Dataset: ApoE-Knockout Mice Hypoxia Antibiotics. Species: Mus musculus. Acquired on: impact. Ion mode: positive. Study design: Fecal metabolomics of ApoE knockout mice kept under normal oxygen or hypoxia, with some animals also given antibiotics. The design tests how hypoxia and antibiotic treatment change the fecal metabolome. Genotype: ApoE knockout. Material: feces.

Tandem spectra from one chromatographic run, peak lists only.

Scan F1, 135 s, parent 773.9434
# m/z intensidad
126.021 7
208.064 5
227.142 5
319.242 8
337.252 40
338.255 9
462.266 100
463.269 29
464.267 8
480.277 44
481.278 13
498.285 11

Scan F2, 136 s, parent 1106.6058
# m/z intensidad
337.252 13
343.162 22
344.167 7
462.269 35
463.266 11
464.280 9
467.245 8
480.277 24
481.275 10
498.285 18
499.290 7
516.295 8
538.278 7
589.296 6
591.316 100
592.317 44
593.330 47
594.334 13

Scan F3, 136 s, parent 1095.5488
# m/z intensidad
337.250 14
338.254 5
462.266 100
463.269 30
464.274 10
480.277 56
481.280 14
482.281 7
498.286 34
499.289 10
500.287 6
516.298 18
517.301 5
1015.594 4

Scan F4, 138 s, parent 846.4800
# m/z intensidad
159.115 10
180.102 17
267.174 17
273.152 10
303.173 17
337.253 41
353.242 13
371.257 30
424.285 9
462.264 100
463.268 24
464.280 20
465.281 14
466.282 10
480.277 28
482.221 12
498.292 17
554.313 11

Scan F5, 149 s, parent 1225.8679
# m/z intensidad
337.253 5
355.264 58
356.267 12
373.275 100
374.277 26
391.284 14

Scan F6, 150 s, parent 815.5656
# m/z intensidad
245.154 8
271.170 12
317.226 4
335.237 20
336.240 5
337.252 9
353.248 100
354.251 20
355.263 75
356.266 14
371.258 37
372.261 10
373.274 54
374.277 11
389.269 41
390.271 10
407.278 13

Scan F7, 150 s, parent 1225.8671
# m/z intensidad
271.168 8
335.235 8
336.240 8
353.247 67
354.250 36
355.260 24
356.263 8
371.257 54
372.260 26
373.271 42
374.276 11
389.268 93
390.273 50
391.276 19
407.278 100
408.282 55
409.286 16
814.544 11

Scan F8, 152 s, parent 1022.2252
# m/z intensidad
337.253 6
355.264 64
356.267 13
373.274 100
374.277 22
391.285 62
392.287 14
817.580 5

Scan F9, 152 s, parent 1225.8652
# m/z intensidad
337.253 5
355.263 47
356.266 11
373.274 100
374.277 19
391.285 86
392.288 18
817.580 12
818.582 6

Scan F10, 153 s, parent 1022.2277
# m/z intensidad
337.253 8
355.264 71
356.267 18
373.274 100
374.277 24
391.285 68
392.287 15

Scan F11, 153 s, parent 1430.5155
# m/z intensidad
337.252 6
355.264 45
356.266 13
373.274 100
374.278 29
375.280 7
391.284 89
392.287 26
393.288 6
817.582 14
818.583 10

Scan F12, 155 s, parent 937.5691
# m/z intensidad
159.116 8
335.237 22
343.261 10
353.247 60
354.250 26
355.263 23
371.257 60
372.263 21
373.273 22
389.269 100
390.271 35
407.279 54
408.282 20
413.304 43
414.309 15
415.321 16
431.317 8
655.269 9

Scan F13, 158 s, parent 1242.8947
# m/z intensidad
355.263 13
373.275 100
374.278 23
391.284 9
426.322 42
427.324 9
799.570 4
817.581 24
818.583 12

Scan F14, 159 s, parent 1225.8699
# m/z intensidad
355.264 62
356.267 12
373.275 100
374.278 24
391.284 6
799.570 5
817.581 19
818.584 10

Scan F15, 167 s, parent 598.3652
# m/z intensidad
180.103 100
181.106 21
303.170 13
304.174 6

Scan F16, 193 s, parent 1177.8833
# m/z intensidad
339.269 6
357.280 100
358.283 36
375.290 22
376.293 4
785.591 19
786.594 9

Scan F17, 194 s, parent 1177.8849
# m/z intensidad
339.269 5
357.280 100
358.283 22
375.290 12
785.591 7

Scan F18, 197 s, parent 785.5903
# m/z intensidad
147.118 9
175.148 6
184.074 70
213.164 7
247.170 6
282.279 7
320.249 7
337.253 35
338.256 27
339.265 9
355.262 100
356.266 58
357.274 29
358.280 12
359.287 9
373.272 39
374.279 38
375.284 12

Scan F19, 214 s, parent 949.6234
# m/z intensidad
104.107 16
184.074 41
459.250 5
478.332 7
496.338 100
497.343 31
498.344 5
518.324 7

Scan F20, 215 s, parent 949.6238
# m/z intensidad
104.107 26
184.074 60
478.326 8
496.257 5
496.339 100
497.341 28
518.318 6

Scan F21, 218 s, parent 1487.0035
# m/z intensidad
104.107 10
184.074 11
496.340 100
497.343 28
991.668 49
992.674 28
993.674 8

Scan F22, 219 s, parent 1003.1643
# m/z intensidad
104.107 51
184.074 32
459.248 23
460.251 8
478.329 6
496.339 100
497.342 26
498.347 5
518.321 80
519.326 21
520.328 4
991.670 13
992.671 8

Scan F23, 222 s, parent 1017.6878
# m/z intensidad
104.108 12
184.074 100
185.077 4
459.249 6
485.270 4
496.339 46
497.344 15
504.332 4
518.323 4
522.353 32
523.356 13
544.338 7
1017.688 13

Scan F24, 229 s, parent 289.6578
# m/z intensidad
104.106 35
112.990 18
136.931 13
139.034 17
148.997 15
149.012 17
162.944 23
176.075 10
184.074 100
190.965 27
192.960 13
198.968 11
208.976 19
210.967 15
216.981 32
244.025 10
269.302 10
272.997 17

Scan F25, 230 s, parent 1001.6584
# m/z intensidad
104.107 50
184.073 52
206.031 9
392.278 11
480.344 30
482.359 14
485.268 11
496.342 10
504.348 10
510.355 19
518.322 9
522.353 100
523.359 29
528.832 9
532.330 13
544.337 34
783.416 10
796.484 10

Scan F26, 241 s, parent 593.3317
# m/z intensidad
109.067 9
118.078 9
120.080 13
133.976 9
180.102 100
181.107 16
184.073 42
267.205 9
295.176 10
299.137 15
301.155 95
302.155 19
303.170 10
344.166 10
466.234 10
469.265 10
473.277 9
573.273 10

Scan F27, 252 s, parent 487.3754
# m/z intensidad
95.076 7
98.062 8
109.104 9
133.083 8
135.043 8
145.079 7
145.098 8
174.005 7
185.137 7
244.846 8
312.321 7
341.304 17
342.303 12
343.000 8
343.284 8
343.314 40
459.930 8
487.373 100

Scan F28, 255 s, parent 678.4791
# m/z intensidad
121.064 9
133.086 15
147.085 7
165.093 13
177.112 7
184.074 100
184.106 7
185.079 11
191.106 11
210.120 7
247.205 29
269.192 7
289.192 6
291.228 18
661.439 6
662.493 6
675.383 6
678.483 9

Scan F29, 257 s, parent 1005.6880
# m/z intensidad
104.107 19
184.074 44
185.075 4
487.274 5
506.363 5
524.368 100
525.374 25
526.373 8
527.291 4
546.349 22

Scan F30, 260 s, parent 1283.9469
# m/z intensidad
104.107 11
184.074 100
185.076 8
506.364 5
524.372 44
525.373 18
546.353 7
760.583 30
761.586 20
1283.949 12

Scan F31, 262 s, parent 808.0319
# m/z intensidad
86.094 11
104.107 62
105.108 6
146.984 28
184.075 29
341.304 13
342.313 8
487.280 91
488.283 28
489.285 11
506.366 11
524.374 7
546.273 11
546.351 100
547.356 39
548.360 7
625.537 7
805.519 6

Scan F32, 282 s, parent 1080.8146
# m/z intensidad
86.093 9
146.982 35
577.515 13
599.498 28
600.500 9
723.495 39
724.495 14
725.503 5
782.563 100
783.570 50
784.571 21

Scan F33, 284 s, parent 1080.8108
# m/z intensidad
146.980 31
147.984 5
164.993 11
184.074 10
303.208 5
500.313 6
577.521 9
599.499 22
600.501 21
687.443 5
723.493 42
724.496 18
781.555 6
782.424 5
782.567 100
783.566 33
784.566 8
785.590 5

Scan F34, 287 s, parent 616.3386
# m/z intensidad
97.099 8
121.015 9
133.080 12
140.068 13
215.141 11
269.960 9
280.091 20
298.094 14
310.102 35
311.098 9
314.076 10
326.083 18
342.078 11
344.087 19
462.268 11
568.311 10
599.331 10
616.338 100

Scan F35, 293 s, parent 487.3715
# m/z intensidad
137.111 5
146.059 5
165.090 4
181.983 4
192.940 6
197.079 7
230.087 5
284.131 4
312.087 5
321.276 9
322.222 4
428.663 5
485.356 5
487.374 100

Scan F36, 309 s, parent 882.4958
# m/z intensidad
184.071 7
187.118 7
266.146 8
303.981 9
305.982 100
306.981 15
464.296 7
490.310 7
495.332 7
502.092 7
548.207 7
577.517 8
605.135 7
626.252 8
780.620 7
841.524 8
880.496 11
882.491 24

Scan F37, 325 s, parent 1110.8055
# m/z intensidad
146.982 34
164.994 5
577.520 11
599.501 23
600.501 7
723.494 27
724.496 12
782.566 100
783.567 44
784.575 17
785.589 5

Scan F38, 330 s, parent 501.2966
# m/z intensidad
93.075 5
146.078 5
201.053 4
213.066 5
313.267 3
339.227 4
413.245 4
484.353 6
499.339 5
501.294 100

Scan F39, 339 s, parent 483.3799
# m/z intensidad
105.074 4
147.115 4
150.104 5
161.116 5
165.094 5
197.008 4
226.119 3
281.315 4
321.269 2
361.238 3
383.282 4
420.384 4
433.190 4
454.378 2
481.367 3
483.379 100

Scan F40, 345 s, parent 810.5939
# m/z intensidad
125.000 7
146.982 71
164.994 18
184.074 100
552.538 6
603.530 10
604.542 7
605.547 6
625.516 25
626.516 14
627.527 19
628.534 8
749.513 15
750.509 12
751.522 8
752.530 5
808.581 30
810.596 29

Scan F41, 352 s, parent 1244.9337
# m/z intensidad
146.983 19
184.075 4
366.144 5
577.514 4
599.500 22
600.498 5
723.489 28
724.504 10
780.552 5
782.567 100
783.570 49
784.573 11

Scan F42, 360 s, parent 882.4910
# m/z intensidad
107.082 7
119.087 8
125.060 7
146.980 10
151.150 6
165.163 7
216.145 6
285.000 8
285.981 6
303.982 12
305.908 6
305.980 100
306.980 29
307.979 6
323.195 7
341.093 7
578.503 7
882.487 11

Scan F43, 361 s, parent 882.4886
# m/z intensidad
140.052 6
184.077 6
240.209 6
241.204 6
268.002 8
284.001 9
284.997 11
302.221 6
305.979 100
306.981 14
307.979 6
437.191 6
485.359 11
597.469 6
780.547 6
878.530 7
880.503 6
882.488 33

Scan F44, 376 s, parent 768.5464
# m/z intensidad
86.098 7
87.104 5
97.103 8
122.107 6
146.983 59
165.998 5
184.073 100
186.082 6
361.276 6
565.515 13
585.489 6
587.507 13
599.499 5
707.496 6
708.448 8
711.483 6
766.568 7
768.554 13

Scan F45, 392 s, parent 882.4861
# m/z intensidad
132.983 7
137.134 9
146.981 7
184.075 7
213.178 8
296.005 7
305.920 8
305.982 100
306.896 7
306.984 18
307.979 9
310.026 7
316.178 7
364.163 7
399.306 8
577.514 8
782.557 8
882.493 40

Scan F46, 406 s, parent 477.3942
# m/z intensidad
97.095 5
127.079 6
139.076 5
148.076 7
188.101 10
202.127 7
214.117 7
215.133 12
216.136 10
228.138 7
231.170 6
242.158 6
243.165 10
256.173 6
258.183 100
259.189 41
275.149 6
475.281 6

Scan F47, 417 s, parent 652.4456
# m/z intensidad
218.155 100
219.159 12
264.269 5
435.300 94
436.303 37
437.307 7

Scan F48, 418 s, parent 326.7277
# m/z intensidad
112.070 9
134.058 8
146.059 8
148.076 27
162.099 8
173.071 8
173.119 10
174.091 15
176.107 11
188.104 15
189.115 11
190.120 15
202.126 10
203.130 16
218.122 8
218.154 100
219.154 26
324.191 9

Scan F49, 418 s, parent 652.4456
# m/z intensidad
164.922 6
218.154 100
219.157 18
236.238 5
258.188 5
264.267 10
265.266 5
282.279 5
292.303 5
435.300 62
436.302 26
632.437 4
634.650 4

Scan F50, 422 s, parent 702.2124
# m/z intensidad
167.056 14
184.072 14
223.064 56
224.065 13
225.044 18
281.049 14
285.011 20
299.061 72
300.065 26
303.022 19
355.070 100
356.070 29
357.067 26
359.029 54
360.025 18
371.098 24
429.087 25
431.087 14

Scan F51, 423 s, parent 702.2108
# m/z intensidad
167.057 17
184.074 19
223.063 44
224.064 22
225.043 50
285.009 37
299.062 100
300.061 24
301.060 21
303.018 19
341.018 20
355.071 94
356.069 28
357.065 24
359.028 52
360.026 22
371.099 24
429.090 20

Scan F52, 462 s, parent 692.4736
# m/z intensidad
96.077 10
133.088 9
139.145 8
184.076 11
188.108 8
216.142 8
258.060 7
258.105 8
258.185 100
259.189 26
264.269 7
292.218 8
310.305 7
475.281 6
475.341 15
476.335 13
689.490 5
690.558 6

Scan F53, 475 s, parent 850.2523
# m/z intensidad
167.055 31
223.064 37
239.098 18
285.012 32
299.063 53
303.016 18
341.024 22
355.071 100
356.072 52
357.067 33
359.028 53
361.027 21
371.097 60
372.099 22
373.084 22
429.088 27
431.077 20
445.118 26

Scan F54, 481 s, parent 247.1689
# m/z intensidad
83.061 4
97.078 5
107.061 23
109.073 4
124.087 100
125.071 5
125.091 9
148.088 26
165.115 9
179.102 4
189.113 6
219.125 4
